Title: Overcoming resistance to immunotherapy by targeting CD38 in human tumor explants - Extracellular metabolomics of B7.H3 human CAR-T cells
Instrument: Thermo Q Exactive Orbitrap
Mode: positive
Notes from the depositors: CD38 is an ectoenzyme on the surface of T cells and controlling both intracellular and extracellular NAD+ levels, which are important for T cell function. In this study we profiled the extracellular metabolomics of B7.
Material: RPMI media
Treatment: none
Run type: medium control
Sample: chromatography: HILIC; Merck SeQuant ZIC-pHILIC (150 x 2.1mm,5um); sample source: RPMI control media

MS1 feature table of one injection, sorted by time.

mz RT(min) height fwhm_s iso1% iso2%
183.087 8.59 6.3e5 13 - -
164.055 8.59 6.1e5 16 - -
257.077 8.59 4.7e5 20 - -
302.098 8.59 4.7e5 10 - -
289.055 8.59 4.0e5 24 - -
432.131 8.59 3.8e5 7 - -
293.098 8.59 3.7e5 23 - -
278.087 8.59 3.3e5 23 - -
187.108 8.61 3.4e6 11 11 -
307.026 8.61 3.0e6 7 - -
341.124 8.61 2.3e6 6 - -
370.115 8.61 2.0e6 7 - -
390.106 8.61 1.5e6 7 - -
307.066 8.61 1.1e6 16 - -
495.078 8.61 9.2e5 5 - -
306.030 8.61 8.1e5 7 - -
470.168 8.61 6.4e5 6 - -
323.000 8.61 5.8e5 6 - -
369.119 8.61 5.7e5 6 - -
183.077 8.61 5.4e5 25 - -
446.094 8.61 4.9e5 5 - -
494.080 8.61 4.5e5 7 - -
218.066 8.61 4.2e5 11 - -
490.121 8.63 1.7e6 7 18 -
173.056 8.63 7.3e5 18 - -
192.051 8.63 4.9e5 16 - -
380.049 8.63 3.6e5 7 - -
341.059 8.63 3.4e5 8 - -
301.075 8.65 2.3e6 9 - -
368.136 8.65 8.1e5 11 - -
489.124 8.65 7.1e5 6 - -
246.061 8.65 6.7e5 9 - -
227.055 8.65 5.4e5 9 - -
346.124 8.65 5.0e5 13 - -
206.122 8.65 3.8e5 10 - -
299.135 8.67 7.2e5 14 - -
333.099 8.67 7.1e5 11 - -
142.086 8.67 6.5e5 32 - -
147.040 8.67 4.0e5 8 - -
574.196 8.67 3.5e5 10 - -
315.088 8.69 5.4e5 11 - -
263.087 8.69 5.3e5 15 - -
248.113 8.69 5.0e5 10 - -
238.092 8.69 4.6e5 18 - -
142.123 8.69 4.0e5 20 - -
351.158 8.70 1.7e6 11 15 -
191.103 8.70 1.0e6 13 - -
104.134 8.70 5.6e5 9 - -
273.108 8.70 4.4e5 15 - -
178.086 8.72 1.7e6 18 - -
184.133 8.72 5.9e5 11 - -
140.034 8.72 3.5e5 26 - -
186.149 8.74 1.2e6 11 - -
109.029 8.74 4.1e5 17 - -
198.113 8.74 3.5e5 29 - -
397.045 8.74 3.3e5 8 - -
137.046 8.76 1.4e6 23 - -
554.057 8.76 9.4e5 17 - -
603.067 8.76 6.6e5 11 - -
192.102 8.76 6.5e5 10 - -
104.117 8.76 4.7e5 5 - -
234.149 8.76 4.6e5 8 - -
208.097 8.76 4.3e5 9 - -
167.090 8.76 3.2e5 6 - -
219.134 8.80 2.1e6 11 - -
133.074 8.80 1.9e6 5 - -
552.060 8.80 9.8e5 16 - -
181.090 8.80 8.1e5 39 - -
104.097 8.80 6.6e5 11 - -
237.108 8.80 5.4e5 11 - -
656.070 8.80 5.3e5 15 - -
200.128 8.80 4.4e5 8 - -
231.149 8.80 3.3e5 8 - -
336.053 8.82 2.7e6 19 - -
442.060 8.82 2.2e6 18 - -
707.076 8.82 2.1e6 17 - -
291.160 8.82 1.8e6 17 - -
179.041 8.82 1.7e6 19 - -
104.101 8.82 1.7e6 17 - -
287.044 8.82 1.6e6 18 - -
120.081 8.82 1.5e6 33 - -
104.119 8.82 1.4e6 11 - -
495.063 8.82 1.4e6 17 - -
283.050 8.82 1.3e6 19 - -
658.067 8.82 9.9e5 15 - -
304.046 8.82 9.6e5 19 - -
256.093 8.82 9.6e5 11 - -
194.081 8.82 9.4e5 21 - -
104.094 8.82 9.3e5 7 - -
488.179 8.82 9.1e5 7 - -
199.101 8.82 8.8e5 8 - -
383.116 8.82 6.4e5 5 - -
505.049 8.82 6.1e5 14 - -
289.041 8.82 5.5e5 6 - -
258.156 8.82 4.2e5 7 - -
232.044 8.82 3.9e5 8 - -
143.034 8.82 3.8e5 11 - -
448.051 8.84 3.5e6 18 - -
310.113 8.84 3.1e6 13 - -
285.047 8.84 1.9e6 19 - -
332.095 8.84 1.9e6 8 - -
282.064 8.84 1.8e6 15 - -
103.058 8.84 1.3e6 9 - -
292.103 8.84 1.3e6 13 - -
607.061 8.84 1.2e6 8 - -
609.058 8.84 9.5e5 9 - -
170.118 8.84 7.0e5 18 - -
79.451 8.84 5.7e5 17 - -
79.228 8.84 5.6e5 17 - -
79.006 8.84 5.4e5 14 - -
79.450 8.84 4.5e5 16 - -
503.052 8.86 2.2e6 17 - -
156.025 8.86 1.9e6 13 - -
342.044 8.86 1.9e6 19 - -
156.066 8.86 1.7e6 13 - -
110.060 8.86 8.4e5 14 - -
79.007 8.86 6.6e5 16 - -
154.061 8.86 4.5e5 11 - -
132.036 8.88 2.1e6 15 - -
393.051 8.88 2.0e6 18 - -
391.053 8.88 1.7e6 19 - -
84.044 8.88 1.7e6 16 - -
605.063 8.88 1.3e6 11 - -
450.048 8.88 1.3e6 18 - -
293.160 8.88 1.2e6 15 - -
395.048 8.88 1.2e6 15 - -
662.060 8.88 1.1e6 10 - -
139.050 8.88 9.8e5 15 - -
121.063 8.88 8.0e5 13 - -
216.098 8.88 7.5e5 13 - -
234.097 8.88 7.4e5 29 - -
194.033 8.88 6.7e5 5 - -
79.229 8.88 6.5e5 18 - -
87.055 8.88 6.4e5 10 - -
344.042 8.88 5.6e5 16 - -
318.130 8.90 2.9e6 14 - -
112.087 8.90 2.5e6 16 - -
104.113 8.90 2.2e6 11 - -
132.055 8.90 1.9e6 5 - -
177.044 8.90 1.9e6 19 - -
163.098 8.90 1.7e6 8 - -
82.053 8.90 1.5e6 11 - -
716.061 8.90 1.3e6 16 - -
107.065 8.90 1.3e6 14 - -
132.097 8.90 1.2e6 10 - -
220.118 8.90 1.1e6 23 - -
81.045 8.90 1.1e6 27 - -
198.088 8.90 1.0e6 15 - -
78.067 8.90 9.2e5 10 - -
204.098 8.90 9.0e5 13 - -
132.092 8.90 8.4e5 13 - -
389.056 8.90 8.3e5 19 - -
660.064 8.90 7.9e5 18 - -
200.041 8.90 7.2e5 9 - -
259.107 8.90 7.2e5 10 - -
214.144 8.90 5.7e5 23 - -
307.111 8.90 4.9e5 19 - -
159.077 8.90 4.9e5 9 - -
91.736 8.90 4.7e5 16 - -
140.082 8.91 2.7e6 11 - -
721.055 8.91 1.5e6 17 - -
187.069 8.91 1.2e6 13 - -
160.061 8.91 6.9e5 11 - -
168.066 8.91 5.4e5 14 - -
72.056 8.91 4.9e5 11 - -
117.082 8.91 4.5e5 11 - -
233.077 8.93 3.1e6 15 - -
111.068 8.93 1.9e6 14 - -
93.045 8.93 1.6e6 14 - -
104.080 8.93 1.5e6 14 - -
156.130 8.93 1.5e6 11 - -
179.037 8.93 1.2e6 11 - -
188.128 8.93 1.1e6 7 - -
184.073 8.93 9.7e5 13 - -
115.050 8.93 7.6e5 16 - -
117.076 8.93 7.2e5 13 - -
116.107 8.93 5.0e5 11 - -
156.086 8.95 1.8e6 17 - -
446.160 8.95 1.6e6 13 - -
582.273 8.95 1.4e6 14 - -
95.060 8.95 1.3e6 31 - -
156.089 8.95 1.1e6 11 - -
181.097 8.95 1.0e6 14 - -
138.066 8.95 1.0e6 16 - -
255.059 8.95 6.4e5 8 - -
98.060 8.95 5.3e5 14 - -
125.000 8.95 5.0e5 11 - -
166.086 8.97 2.6e6 31 - -
320.115 8.97 2.3e6 10 - -
132.116 8.97 2.2e6 11 - -
263.146 8.97 1.7e6 13 - -
158.084 8.97 1.3e6 14 - -
336.087 8.97 1.2e6 9 - -
200.092 8.97 1.1e6 16 - -
133.032 8.97 5.5e5 7 - -
220.108 8.97 4.9e5 17 - -
259.140 8.97 4.5e5 6 - -
196.064 8.99 3.0e6 15 - -
87.064 8.99 1.8e6 16 - -
184.097 8.99 1.5e6 16 - -
